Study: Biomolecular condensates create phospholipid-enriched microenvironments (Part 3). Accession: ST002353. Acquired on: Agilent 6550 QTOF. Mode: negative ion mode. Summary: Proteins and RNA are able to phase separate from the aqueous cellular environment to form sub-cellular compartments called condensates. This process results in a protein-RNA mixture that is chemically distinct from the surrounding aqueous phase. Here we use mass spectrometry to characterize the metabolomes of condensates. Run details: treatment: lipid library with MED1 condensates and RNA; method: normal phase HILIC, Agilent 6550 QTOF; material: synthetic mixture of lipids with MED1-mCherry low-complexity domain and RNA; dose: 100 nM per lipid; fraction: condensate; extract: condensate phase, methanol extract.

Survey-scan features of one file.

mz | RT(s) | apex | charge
386.972 | 491 | 1.3e4 | -
192.991 | 491 | 1.3e4 | -
963.190 | 491 | 1.3e4 | -
171.139 | 492 | 3.0e4 | -
71.014 | 492 | 3.0e4 | -
183.003 | 492 | 1.4e4 | -
87.009 | 492 | 1.1e4 | -
218.990 | 492 | 1.1e4 | -
187.070 | 492 | 9.2e3 | -
308.995 | 493 | 3.3e4 | -
297.279 | 493 | 1.9e4 | -
122.976 | 493 | 1.8e4 | -
313.971 | 493 | 1.2e4 | -
314.927 | 493 | 1.1e4 | -
89.024 | 494 | 3.6e4 | -
190.015 | 494 | 1.9e4 | -
143.075 | 494 | 9.9e3 | -
264.967 | 495 | 3.5e4 | -
129.092 | 495 | 1.7e4 | -
146.989 | 495 | 1.1e4 | -
138.985 | 496 | 3.5e4 | -
351.220 | 496 | 3.4e4 | -
170.991 | 496 | 2.2e4 | -
228.205 | 496 | 1.2e4 | -
380.254 | 496 | 9.5e3 | -
311.295 | 496 | 9.2e3 | -
136.994 | 497 | 2.1e4 | -
220.940 | 497 | 2.1e4 | -
165.021 | 497 | 2.1e4 | -
308.188 | 497 | 9.7e3 | -
141.017 | 498 | 3.4e4 | -
188.982 | 498 | 3.1e4 | -
209.014 | 498 | 2.9e4 | -
509.013 | 498 | 1.2e4 | -
273.085 | 499 | 3.0e4 | -
357.024 | 499 | 1.5e4 | -
287.953 | 499 | 1.4e4 | -
129.019 | 499 | 1.1e4 | -
259.003 | 499 | 1.1e4 | -
272.884 | 499 | 1.0e4 | -
